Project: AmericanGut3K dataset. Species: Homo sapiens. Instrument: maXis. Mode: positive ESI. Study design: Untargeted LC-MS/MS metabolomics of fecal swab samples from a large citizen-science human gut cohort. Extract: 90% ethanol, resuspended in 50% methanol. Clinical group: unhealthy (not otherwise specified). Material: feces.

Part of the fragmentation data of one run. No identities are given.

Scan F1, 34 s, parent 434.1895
pic 122.056 / 61
pic 127.084 / 79
pic 127.101 / 108
pic 150.004 / 82
pic 158.092 / 105
pic 162.055 / 111
pic 164.871 / 93
pic 169.096 / 64
pic 170.998 / 73
pic 191.031 / 70
pic 194.995 / 96
pic 198.113 / 76
pic 200.088 / 73
pic 203.086 / 82
pic 212.067 / 76
pic 222.161 / 73
pic 241.967 / 76
pic 264.030 / 111
pic 266.906 / 73
pic 298.298 / 108
pic 300.106 / 85
pic 301.300 / 64
pic 321.049 / 61
pic 322.058 / 126
pic 327.049 / 61
pic 343.110 / 73
pic 358.237 / 61
pic 371.193 / 67
pic 384.897 / 70
pic 389.009 / 105
pic 390.411 / 108
pic 392.178 / 79
pic 413.282 / 79
pic 417.172 / 64
pic 432.192 / 76
pic 434.193 / 999

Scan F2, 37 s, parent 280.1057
pic 84.044 / 98
pic 85.026 / 61
pic 86.064 / 54
pic 99.989 / 74
pic 102.053 / 39
pic 104.053 / 363
pic 119.057 / 35
pic 123.065 / 54
pic 130.048 / 87
pic 130.995 / 67
pic 133.032 / 503
pic 136.029 / 46
pic 143.002 / 74
pic 150.058 / 999
pic 152.055 / 41
pic 162.052 / 70
pic 166.093 / 67
pic 168.066 / 63
pic 170.065 / 46
pic 189.009 / 59
pic 196.095 / 65
pic 203.075 / 39
pic 212.266 / 44
pic 215.083 / 52
pic 216.067 / 196
pic 231.099 / 67
pic 234.088 / 91
pic 251.058 / 54
pic 256.193 / 44
pic 261.999 / 54
pic 262.055 / 78
pic 262.076 / 70
pic 263.074 / 48
pic 275.910 / 39
pic 280.105 / 135

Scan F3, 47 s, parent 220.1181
pic 90.055 / 288
pic 101.059 / 77
pic 105.071 / 103
pic 113.001 / 53
pic 116.032 / 79
pic 124.077 / 137
pic 142.083 / 69
pic 158.119 / 55
pic 173.135 / 69
pic 175.085 / 53
pic 176.066 / 69
pic 179.999 / 77
pic 183.020 / 74
pic 184.093 / 182
pic 185.083 / 61
pic 193.012 / 61
pic 194.974 / 77
pic 198.021 / 79
pic 202.104 / 185
pic 203.110 / 119
pic 220.119 / 999

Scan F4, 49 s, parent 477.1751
pic 124.075 / 81
pic 146.012 / 127
pic 174.008 / 72
pic 192.021 / 53
pic 193.032 / 86
pic 200.062 / 160
pic 210.043 / 53
pic 218.065 / 115
pic 220.054 / 81
pic 220.117 / 84
pic 221.003 / 60
pic 225.053 / 67
pic 228.053 / 69
pic 231.021 / 60
pic 235.928 / 60
pic 236.084 / 74
pic 246.059 / 98
pic 258.063 / 204
pic 259.048 / 69
pic 265.100 / 57
pic 276.076 / 999
pic 278.078 / 55
pic 285.202 / 62
pic 294.087 / 410
pic 328.995 / 65
pic 329.104 / 110
pic 347.104 / 55
pic 368.148 / 60
pic 385.088 / 93
pic 399.208 / 62
pic 442.064 / 110
pic 451.249 / 67
pic 459.167 / 98
pic 460.149 / 72
pic 462.341 / 60
pic 477.176 / 908

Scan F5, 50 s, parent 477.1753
pic 128.002 / 95
pic 164.022 / 45
pic 167.994 / 38
pic 174.005 / 80
pic 200.058 / 67
pic 202.008 / 30
pic 211.150 / 37
pic 217.108 / 76
pic 218.069 / 46
pic 220.115 / 68
pic 228.053 / 59
pic 240.053 / 34
pic 253.063 / 30
pic 257.103 / 42
pic 258.065 / 152
pic 266.279 / 30
pic 267.051 / 50
pic 276.026 / 31
pic 276.076 / 443
pic 277.074 / 72
pic 289.087 / 31
pic 294.083 / 152
pic 295.091 / 81
pic 318.019 / 35
pic 328.982 / 41
pic 330.104 / 32
pic 349.970 / 43
pic 368.124 / 36
pic 409.007 / 50
pic 411.142 / 53
pic 425.496 / 38
pic 457.162 / 31
pic 459.104 / 38
pic 459.155 / 80
pic 475.097 / 32
pic 477.178 / 999

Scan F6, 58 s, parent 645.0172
pic 206.986 / 309
pic 226.065 / 245
pic 226.956 / 200
pic 266.048 / 200
pic 279.036 / 173
pic 283.105 / 154
pic 304.988 / 236
pic 305.090 / 182
pic 326.996 / 263
pic 375.922 / 236
pic 424.042 / 163
pic 424.851 / 209
pic 434.106 / 309
pic 441.928 / 218
pic 471.072 / 145
pic 488.388 / 481
pic 497.732 / 191
pic 519.019 / 273
pic 547.134 / 163
pic 557.889 / 191
pic 564.151 / 227
pic 564.838 / 173
pic 565.185 / 391
pic 582.009 / 227
pic 598.001 / 245
pic 603.000 / 154
pic 603.731 / 372
pic 642.005 / 227
pic 642.208 / 163
pic 645.014 / 999

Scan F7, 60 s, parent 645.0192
pic 140.074 / 252
pic 192.985 / 205
pic 367.831 / 275
pic 374.059 / 189
pic 439.989 / 165
pic 447.926 / 126
pic 465.556 / 205
pic 471.070 / 142
pic 495.098 / 189
pic 495.933 / 189
pic 499.265 / 134
pic 503.896 / 401
pic 521.552 / 275
pic 523.430 / 189
pic 538.099 / 157
pic 557.996 / 165
pic 562.995 / 142
pic 571.472 / 283
pic 576.982 / 157
pic 597.053 / 134
pic 603.032 / 165
pic 631.101 / 165
pic 645.016 / 999

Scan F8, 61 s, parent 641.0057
pic 211.027 / 452
pic 231.064 / 679
pic 245.934 / 584
pic 268.929 / 584
pic 299.104 / 509
pic 323.147 / 377
pic 345.839 / 415
pic 349.992 / 302
pic 369.017 / 377
pic 392.810 / 490
pic 409.935 / 358
pic 446.016 / 339
pic 450.119 / 603
pic 453.226 / 396
pic 487.120 / 377
pic 518.016 / 415
pic 536.062 / 584
pic 570.539 / 622
pic 577.966 / 302
pic 586.989 / 452
pic 602.015 / 716
pic 624.056 / 641
pic 624.827 / 302
pic 640.999 / 999

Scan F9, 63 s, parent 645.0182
pic 205.073 / 384
pic 205.993 / 241
pic 218.965 / 219
pic 233.999 / 252
pic 328.037 / 198
pic 334.833 / 406
pic 340.075 / 241
pic 373.965 / 176
pic 449.836 / 439
pic 465.912 / 263
pic 475.749 / 263
pic 479.879 / 384
pic 504.918 / 285
pic 515.318 / 307
pic 521.858 / 417
pic 546.209 / 176
pic 558.016 / 241
pic 572.079 / 176
pic 574.803 / 187
pic 576.954 / 263
pic 588.739 / 219
pic 601.817 / 362
pic 603.056 / 241
pic 607.350 / 176
pic 611.964 / 219
pic 623.042 / 263
pic 628.203 / 230
pic 642.068 / 340
pic 642.978 / 208
pic 643.472 / 329
pic 645.009 / 999

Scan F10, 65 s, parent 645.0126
pic 90.978 / 351
pic 161.956 / 592
pic 230.763 / 462
pic 307.022 / 888
pic 332.011 / 574
pic 334.863 / 518
pic 360.057 / 574
pic 433.028 / 351
pic 446.039 / 481
pic 483.987 / 315
pic 528.907 / 351
pic 559.821 / 333
pic 571.057 / 388
pic 574.004 / 555
pic 602.004 / 647
pic 614.972 / 407
pic 641.005 / 425
pic 645.004 / 999

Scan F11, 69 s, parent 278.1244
pic 116.077 / 197
pic 136.078 / 253
pic 138.059 / 160
pic 157.119 / 173
pic 158.116 / 136
pic 164.031 / 191
pic 168.080 / 197
pic 179.119 / 247
pic 186.999 / 191
pic 195.023 / 228
pic 203.062 / 185
pic 217.935 / 148
pic 221.043 / 154
pic 230.958 / 142
pic 233.121 / 167
pic 251.082 / 148
pic 253.965 / 173
pic 259.114 / 999
pic 260.136 / 167
pic 260.789 / 111

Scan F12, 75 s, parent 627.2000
pic 128.066 / 43
pic 134.927 / 48
pic 138.054 / 45
pic 188.088 / 40
pic 192.971 / 43
pic 242.929 / 56
pic 243.943 / 105
pic 250.960 / 51
pic 264.937 / 60
pic 266.926 / 53
pic 268.946 / 43
pic 268.987 / 41
pic 269.942 / 110
pic 274.927 / 43
pic 286.942 / 46
pic 288.934 / 48
pic 291.930 / 53
pic 308.152 / 41
pic 351.963 / 75
pic 430.912 / 43
pic 434.328 / 76
pic 436.001 / 41
pic 443.104 / 63
pic 478.013 / 46
pic 530.985 / 53
pic 542.012 / 51
pic 560.021 / 110
pic 571.462 / 53
pic 572.915 / 40
pic 574.698 / 76
pic 580.838 / 41
pic 622.037 / 73
pic 623.021 / 153
pic 624.031 / 999
pic 624.958 / 58
pic 625.027 / 110

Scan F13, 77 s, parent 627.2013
pic 125.996 / 81
pic 171.076 / 48
pic 182.971 / 48
pic 247.934 / 91
pic 248.990 / 50
pic 250.176 / 72
pic 251.924 / 81
pic 265.947 / 50
pic 286.958 / 62
pic 288.928 / 58
pic 289.131 / 48
pic 290.932 / 73
pic 292.925 / 52
pic 298.102 / 56
pic 312.013 / 50
pic 313.053 / 58
pic 322.981 / 50
pic 332.038 / 58
pic 334.955 / 58
pic 343.210 / 48
pic 352.038 / 52
pic 352.956 / 54
pic 355.950 / 48
pic 357.064 / 52
pic 360.939 / 56
pic 375.915 / 56
pic 393.976 / 87
pic 414.017 / 67
pic 447.518 / 56
pic 478.991 / 64
pic 479.995 / 56
pic 560.017 / 50
pic 623.030 / 137
pic 623.922 / 97
pic 624.033 / 999
pic 625.023 / 139

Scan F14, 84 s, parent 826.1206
pic 146.060 / 64
pic 160.078 / 64
pic 185.943 / 58
pic 188.073 / 217
pic 189.073 / 134
pic 205.042 / 58
pic 205.096 / 277
pic 206.099 / 96
pic 207.099 / 52
pic 209.083 / 52
pic 229.996 / 80
pic 270.989 / 44
pic 290.952 / 68
pic 314.091 / 46
pic 333.959 / 60
pic 406.774 / 46
pic 414.951 / 52
pic 430.043 / 56
pic 434.927 / 46
pic 440.093 / 90
pic 454.079 / 52
pic 456.958 / 64
pic 516.042 / 46
pic 540.010 / 72
pic 540.119 / 58
pic 561.952 / 44
pic 593.158 / 82
pic 597.803 / 48
pic 602.439 / 54
pic 622.028 / 999
pic 623.041 / 144
pic 639.564 / 64
pic 665.457 / 64
pic 709.969 / 54
pic 721.122 / 62
pic 733.244 / 60

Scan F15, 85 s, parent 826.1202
pic 120.989 / 41
pic 150.014 / 45
pic 182.089 / 36
pic 186.965 / 43
pic 188.077 / 139
pic 205.096 / 134
pic 206.077 / 46
pic 246.928 / 38
pic 254.922 / 45
pic 265.942 / 41
pic 270.003 / 58
pic 308.042 / 43
pic 312.931 / 35
pic 330.957 / 40
pic 332.932 / 45
pic 333.032 / 46
pic 357.951 / 53
pic 393.959 / 64
pic 413.972 / 35
pic 445.919 / 38
pic 452.845 / 38
pic 463.526 / 43
pic 506.861 / 48
pic 539.990 / 59
pic 540.987 / 40
pic 549.754 / 35
pic 574.018 / 45
pic 602.018 / 48
pic 622.028 / 999
pic 622.980 / 35
pic 623.022 / 82
pic 624.034 / 69
pic 636.752 / 45
pic 643.998 / 38
pic 658.907 / 56
pic 697.673 / 36

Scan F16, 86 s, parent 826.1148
pic 132.076 / 33
pic 146.060 / 220
pic 147.062 / 38
pic 188.068 / 263
pic 205.098 / 345
pic 212.930 / 69
pic 267.940 / 45
pic 274.930 / 48
pic 289.939 / 43
pic 330.926 / 36
pic 336.947 / 55
pic 385.113 / 31
pic 393.390 / 46
pic 413.970 / 101
pic 423.465 / 50
pic 475.993 / 65
pic 496.983 / 45
pic 538.019 / 33
pic 540.011 / 124
pic 558.018 / 41
pic 579.420 / 33
pic 620.695 / 46
pic 621.204 / 50
pic 621.935 / 55
pic 622.029 / 999
pic 622.468 / 60
pic 622.988 / 64
pic 623.028 / 96
pic 639.800 / 39
pic 640.111 / 43
pic 713.996 / 45
pic 724.030 / 43
pic 731.046 / 45
pic 752.029 / 34
pic 769.009 / 45
pic 806.752 / 38

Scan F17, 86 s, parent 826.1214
pic 146.056 / 181
pic 188.068 / 144
pic 189.070 / 42
pic 205.095 / 371
pic 206.100 / 87
pic 207.062 / 44
pic 207.103 / 98
pic 212.916 / 46
pic 247.928 / 54
pic 263.024 / 41
pic 266.862 / 61
pic 289.933 / 39
pic 309.962 / 87
pic 311.948 / 44
pic 321.277 / 39
pic 352.935 / 48
pic 393.971 / 76
pic 434.935 / 46
pic 455.992 / 41
pic 475.151 / 54
pic 475.986 / 46
pic 477.980 / 46
pic 478.976 / 42
pic 503.097 / 46
pic 508.235 / 54
pic 540.002 / 120
pic 553.737 / 57
pic 558.017 / 41
pic 621.901 / 61
pic 622.029 / 999
pic 623.042 / 268
pic 624.026 / 42
pic 624.321 / 59
pic 675.941 / 52
pic 738.300 / 41
pic 792.992 / 57

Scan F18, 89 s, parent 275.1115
pic 102.969 / 431
pic 145.018 / 310
pic 147.040 / 999
pic 154.988 / 431
pic 191.073 / 362
pic 213.043 / 327
pic 222.040 / 586
pic 228.930 / 379
pic 231.089 / 327
pic 235.039 / 586
pic 250.932 / 431
pic 252.100 / 655
pic 253.042 / 396
pic 259.114 / 482

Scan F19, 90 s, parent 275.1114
pic 84.962 / 51
pic 130.084 / 58
pic 133.104 / 40
pic 140.001 / 58
pic 171.056 / 49
pic 183.034 / 64
pic 187.027 / 49
pic 188.092 / 49
pic 202.989 / 78
pic 229.076 / 47
pic 232.085 / 55
pic 233.978 / 49
pic 238.966 / 38
pic 250.909 / 53
pic 250.937 / 129
pic 265.987 / 73
pic 275.109 / 999

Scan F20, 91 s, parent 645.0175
pic 249.059 / 150
pic 261.055 / 188
pic 332.975 / 270
pic 353.149 / 188
pic 445.143 / 158
pic 448.960 / 188
pic 470.866 / 158
pic 515.055 / 128
pic 520.012 / 158
pic 527.071 / 173
pic 529.522 / 248
pic 548.530 / 195
pic 557.980 / 158
pic 559.993 / 210
pic 561.522 / 248
pic 566.677 / 248
pic 572.498 / 180
pic 602.018 / 158
pic 603.022 / 308
pic 638.740 / 240
pic 641.500 / 481
pic 641.778 / 316
pic 642.509 / 135
pic 643.176 / 128
pic 645.014 / 999

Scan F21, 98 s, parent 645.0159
pic 210.922 / 165
pic 253.915 / 192
pic 260.040 / 202
pic 283.998 / 238
pic 350.928 / 174
pic 359.111 / 147
pic 364.902 / 403
pic 418.199 / 339
pic 446.994 / 266
pic 480.425 / 220
pic 485.131 / 229
pic 506.830 / 183
pic 551.463 / 266
pic 566.242 / 211
pic 567.959 / 229
pic 572.961 / 156
pic 574.014 / 229
pic 586.038 / 247
pic 604.842 / 165
pic 641.777 / 284
pic 645.021 / 999

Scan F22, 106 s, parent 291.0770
pic 115.004 / 29
pic 147.030 / 21
pic 151.018 / 30
pic 153.127 / 20
pic 160.030 / 18
pic 174.066 / 22
pic 177.040 / 66
pic 189.049 / 30
pic 195.058 / 20
pic 195.099 / 23
pic 203.060 / 92
pic 205.031 / 38
pic 207.056 / 43
pic 216.037 / 24
pic 221.071 / 73
pic 222.070 / 24
pic 225.063 / 28
pic 230.158 / 21
pic 231.082 / 94
pic 232.079 / 40
pic 233.071 / 18
pic 239.082 / 18
pic 247.120 / 22
pic 247.157 / 20
pic 248.081 / 32
pic 249.049 / 20
pic 251.083 / 24
pic 265.095 / 29
pic 266.093 / 19
pic 271.051 / 30
pic 274.037 / 28
pic 277.048 / 24
pic 286.973 / 29
pic 287.044 / 24
pic 289.089 / 999
pic 291.077 / 420

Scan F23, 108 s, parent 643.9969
pic 166.054 / 666
pic 176.012 / 320
pic 244.127 / 306
pic 246.902 / 306
pic 246.980 / 320
pic 249.058 / 226
pic 268.936 / 240
pic 290.003 / 306
pic 308.101 / 453
pic 321.039 / 213
pic 357.175 / 306
pic 371.974 / 213
pic 397.993 / 360
pic 509.948 / 453
pic 512.850 / 320
pic 534.573 / 426
pic 537.999 / 346
pic 548.550 / 293
pic 556.025 / 333
pic 564.035 / 373
pic 570.326 / 400
pic 576.913 / 293
pic 582.028 / 493
pic 583.127 / 400
pic 584.949 / 320
pic 595.842 / 333
pic 598.741 / 599
pic 601.296 / 293
pic 601.994 / 226
pic 602.043 / 346
pic 603.028 / 346
pic 617.962 / 573
pic 637.971 / 253
pic 641.003 / 999
pic 641.483 / 400
pic 641.525 / 519

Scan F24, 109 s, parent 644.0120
pic 109.099 / 134
pic 117.069 / 68
pic 209.096 / 71
pic 228.912 / 91
pic 237.141 / 56
pic 258.035 / 53
pic 268.831 / 63
pic 288.919 / 58
pic 315.924 / 58
pic 328.965 / 61
pic 339.019 / 126
pic 374.903 / 71
pic 407.097 / 56
pic 407.153 / 66
pic 416.976 / 73
pic 429.922 / 48
pic 443.001 / 94
pic 455.994 / 63
pic 457.994 / 58
pic 461.046 / 81
pic 464.459 / 86
pic 513.982 / 66
pic 519.031 / 46
pic 526.918 / 48
pic 529.142 / 46
pic 550.738 / 48
pic 557.299 / 48
pic 569.740 / 46
pic 579.116 / 56
pic 582.013 / 101
pic 602.022 / 94
pic 635.435 / 51
pic 636.885 / 61
pic 641.009 / 142
pic 642.004 / 73
pic 644.010 / 999

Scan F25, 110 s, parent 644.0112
pic 170.084 / 34
pic 256.111 / 36
pic 271.143 / 46
pic 327.966 / 40
pic 336.899 / 60
pic 339.088 / 46
pic 346.188 / 72
pic 361.979 / 62
pic 366.131 / 50
pic 396.034 / 68
pic 402.964 / 78
pic 410.046 / 56
pic 425.004 / 102
pic 439.929 / 42
pic 461.477 / 98
pic 479.082 / 44
pic 507.128 / 48
pic 517.608 / 68
pic 519.002 / 62
pic 521.217 / 44
pic 533.940 / 64
pic 538.030 / 36
pic 540.010 / 50
pic 540.830 / 58
pic 542.008 / 54
pic 577.938 / 44
pic 589.844 / 42
pic 602.018 / 38
pic 606.171 / 60
pic 609.072 / 72
pic 611.022 / 64
pic 621.881 / 44
pic 622.027 / 34
pic 640.992 / 134
pic 641.500 / 58
pic 644.010 / 999

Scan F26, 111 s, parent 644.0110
pic 162.049 / 45
pic 254.925 / 42
pic 277.882 / 36
pic 287.946 / 29
pic 294.025 / 51
pic 312.016 / 69
pic 320.954 / 40
pic 321.044 / 56
pic 325.139 / 71
pic 326.769 / 64
pic 331.002 / 58
pic 351.087 / 69
pic 369.066 / 36
pic 419.432 / 42
pic 421.014 / 44
pic 421.212 / 29
pic 426.979 / 31
pic 432.030 / 62
pic 440.101 / 47
pic 443.168 / 47
pic 499.958 / 36
pic 506.718 / 47
pic 510.301 / 42
pic 510.916 / 58
pic 512.922 / 31
pic 561.931 / 36
pic 563.680 / 44
pic 571.954 / 33
pic 601.617 / 58
pic 602.019 / 69
pic 641.006 / 116
pic 641.513 / 60
pic 644.010 / 999

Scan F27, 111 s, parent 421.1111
pic 136.027 / 41
pic 151.030 / 45
pic 180.035 / 43
pic 205.056 / 55
pic 225.111 / 67
pic 241.153 / 62
pic 275.142 / 76
pic 277.001 / 62
pic 290.983 / 62
pic 297.119 / 67
pic 300.126 / 81
pic 303.148 / 72
pic 314.164 / 60
pic 317.055 / 38
pic 327.134 / 50
pic 330.191 / 67
pic 331.208 / 57
pic 347.124 / 53
pic 348.151 / 74
pic 378.826 / 60
pic 380.849 / 43
pic 381.254 / 50
pic 382.063 / 45
pic 396.942 / 67
pic 406.207 / 50
pic 418.872 / 74
pic 419.080 / 65
pic 421.113 / 999

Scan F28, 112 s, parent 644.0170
pic 125.989 / 100
pic 157.056 / 140
pic 162.976 / 80
pic 222.129 / 49
pic 235.093 / 72
pic 312.083 / 112
pic 313.046 / 86
pic 338.003 / 83
pic 366.105 / 69
pic 417.045 / 89
pic 431.929 / 57
pic 457.054 / 89
pic 462.424 / 63
pic 464.745 / 54
pic 478.824 / 54
pic 521.958 / 66
pic 522.011 / 52
pic 559.102 / 46
pic 560.925 / 49
pic 563.012 / 60
pic 571.249 / 54
pic 575.028 / 69
pic 578.945 / 80
pic 601.009 / 72
pic 602.013 / 152
pic 603.035 / 66
pic 641.029 / 77
pic 641.220 / 49
pic 642.015 / 123
pic 644.012 / 999

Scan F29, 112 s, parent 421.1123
pic 152.076 / 113
pic 190.050 / 94
pic 217.050 / 61
pic 238.109 / 58
pic 285.112 / 63
pic 297.968 / 83
pic 299.055 / 97
pic 313.168 / 94
pic 327.133 / 69
pic 329.189 / 102
pic 334.919 / 94
pic 339.222 / 52
pic 341.124 / 80
pic 345.182 / 80
pic 354.803 / 52
pic 370.111 / 66
pic 375.071 / 52
pic 382.999 / 72
pic 387.149 / 58
pic 395.915 / 44
pic 405.159 / 91
pic 419.101 / 69
pic 419.196 / 119
pic 421.112 / 999

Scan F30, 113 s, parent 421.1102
pic 114.057 / 51
pic 116.986 / 53
pic 118.078 / 55
pic 126.055 / 51
pic 135.119 / 51
pic 168.006 / 53
pic 179.138 / 49
pic 188.977 / 47
pic 195.031 / 45
pic 195.063 / 53
pic 196.883 / 61
pic 199.094 / 51
pic 204.100 / 47
pic 208.100 / 53
pic 228.078 / 75
pic 236.982 / 34
pic 237.071 / 47
pic 247.097 / 91
pic 281.008 / 45
pic 304.145 / 45
pic 307.129 / 43
pic 315.343 / 77
pic 319.133 / 39
pic 331.209 / 53
pic 332.899 / 43
pic 342.172 / 41
pic 342.397 / 39
pic 360.892 / 45
pic 387.171 / 34
pic 397.830 / 57
pic 403.147 / 53
pic 419.074 / 45
pic 419.186 / 34
pic 421.112 / 999

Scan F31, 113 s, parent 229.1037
pic 74.946 / 116
pic 84.956 / 50
pic 86.096 / 153
pic 110.056 / 88
pic 113.966 / 75
pic 116.072 / 182
pic 183.062 / 103
pic 184.068 / 81
pic 188.893 / 56
pic 197.094 / 60
pic 204.964 / 63
pic 206.891 / 94
pic 206.925 / 75
pic 209.980 / 97
pic 219.053 / 50
pic 229.105 / 999

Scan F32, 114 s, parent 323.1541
pic 83.048 / 111
pic 97.102 / 54
pic 105.071 / 86
pic 114.983 / 86
pic 129.061 / 95
pic 136.078 / 70
pic 157.026 / 76
pic 163.027 / 73
pic 164.073 / 60
pic 171.997 / 82
pic 177.016 / 70
pic 178.039 / 63
pic 186.012 / 70
pic 228.875 / 111
pic 229.043 / 152
pic 241.150 / 57
pic 243.021 / 73
pic 249.090 / 82
pic 251.082 / 67
pic 254.019 / 70
pic 277.096 / 190
pic 280.044 / 70
pic 291.165 / 108
pic 292.987 / 82
pic 296.077 / 70
pic 299.053 / 86
pic 303.139 / 790
pic 320.133 / 60
pic 321.012 / 60
pic 321.154 / 999

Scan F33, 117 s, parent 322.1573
pic 84.960 / 19
pic 121.032 / 15
pic 133.085 / 16
pic 141.169 / 16
pic 164.067 / 12
pic 166.137 / 22
pic 176.071 / 18
pic 182.077 / 27
pic 202.086 / 19
pic 213.835 / 16
pic 220.059 / 13
pic 233.071 / 11
pic 239.053 / 12
pic 263.084 / 11
pic 272.043 / 16
pic 283.014 / 11
pic 284.145 / 11
pic 292.798 / 18
pic 293.051 / 11
pic 295.108 / 11
pic 296.929 / 10
pic 301.047 / 12
pic 303.142 / 999
pic 303.218 / 14
pic 304.144 / 171
pic 309.087 / 11
pic 320.137 / 33
pic 322.154 / 207

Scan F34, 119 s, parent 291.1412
pic 120.079 / 145
pic 129.142 / 64
pic 168.018 / 73
pic 174.110 / 57
pic 177.987 / 51
pic 209.054 / 48
pic 221.034 / 78
pic 228.139 / 46
pic 235.080 / 44
pic 236.936 / 90
pic 239.062 / 71
pic 249.172 / 62
pic 259.116 / 333
pic 260.120 / 62
pic 267.062 / 37
pic 271.908 / 67
pic 272.074 / 46
pic 289.129 / 37
pic 291.141 / 999

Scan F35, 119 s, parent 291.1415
pic 93.067 / 108
pic 118.050 / 92
pic 131.050 / 99
pic 166.088 / 105
pic 175.075 / 52
pic 187.088 / 68
pic 207.015 / 89
pic 231.123 / 89
pic 238.120 / 55
pic 246.061 / 77
pic 251.119 / 52
pic 259.114 / 611
pic 260.115 / 194
pic 273.070 / 62
pic 280.978 / 71
pic 289.117 / 80
pic 291.140 / 999

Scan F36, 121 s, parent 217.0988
pic 136.939 / 81
pic 144.080 / 594
pic 147.992 / 48
pic 188.071 / 73
pic 192.997 / 128
pic 195.170 / 65
pic 203.082 / 78
pic 217.102 / 999

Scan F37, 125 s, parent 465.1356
pic 130.020 / 114
pic 151.033 / 124
pic 185.013 / 134
pic 205.014 / 86
pic 227.998 / 62
pic 242.961 / 90
pic 243.102 / 83
pic 252.843 / 83
pic 263.997 / 90
pic 273.070 / 69
pic 291.058 / 117
pic 297.183 / 93
pic 302.106 / 69
pic 311.161 / 93
pic 319.047 / 79
pic 319.109 / 93
pic 320.125 / 100
pic 327.208 / 138
pic 328.090 / 59
pic 336.093 / 90
pic 339.053 / 100
pic 340.960 / 96
pic 343.038 / 86
pic 345.032 / 169
pic 356.440 / 86
pic 366.197 / 62
pic 367.129 / 86
pic 375.064 / 86
pic 391.134 / 96
pic 406.179 / 169
pic 416.265 / 55
pic 417.170 / 124
pic 421.073 / 90
pic 439.830 / 83
pic 463.220 / 176
pic 465.139 / 999

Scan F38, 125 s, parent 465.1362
pic 100.948 / 25
pic 174.933 / 32
pic 195.047 / 23
pic 196.118 / 24
pic 203.041 / 24
pic 215.091 / 42
pic 221.049 / 31
pic 238.954 / 22
pic 255.995 / 31
pic 259.986 / 30
pic 274.102 / 25
pic 277.071 / 24
pic 283.114 / 33
pic 289.133 / 26
pic 305.154 / 45
pic 308.092 / 24
pic 319.103 / 24
pic 333.127 / 26
pic 349.720 / 31
pic 351.166 / 30
pic 359.065 / 26
pic 385.150 / 36
pic 387.266 / 23
pic 393.135 / 28
pic 405.020 / 22
pic 420.099 / 28
pic 421.998 / 25
pic 425.095 / 36
pic 431.168 / 36
pic 437.124 / 23
pic 438.223 / 28
pic 444.141 / 24
pic 449.143 / 23
pic 452.121 / 24
pic 462.202 / 23
pic 465.138 / 999

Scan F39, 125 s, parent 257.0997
pic 90.065 / 65
pic 101.077 / 101
pic 140.067 / 59
pic 145.041 / 72
pic 158.928 / 94
pic 189.022 / 55
pic 196.090 / 257
pic 203.006 / 124
pic 217.039 / 85
pic 233.017 / 91
pic 235.053 / 117
pic 235.162 / 88
pic 239.138 / 75
pic 250.994 / 104
pic 253.002 / 85
pic 257.098 / 999

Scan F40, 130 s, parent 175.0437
pic 75.011 / 36
pic 87.046 / 45
pic 104.030 / 39
pic 146.025 / 39
pic 146.043 / 138
pic 155.047 / 179
pic 168.957 / 36
pic 175.044 / 999
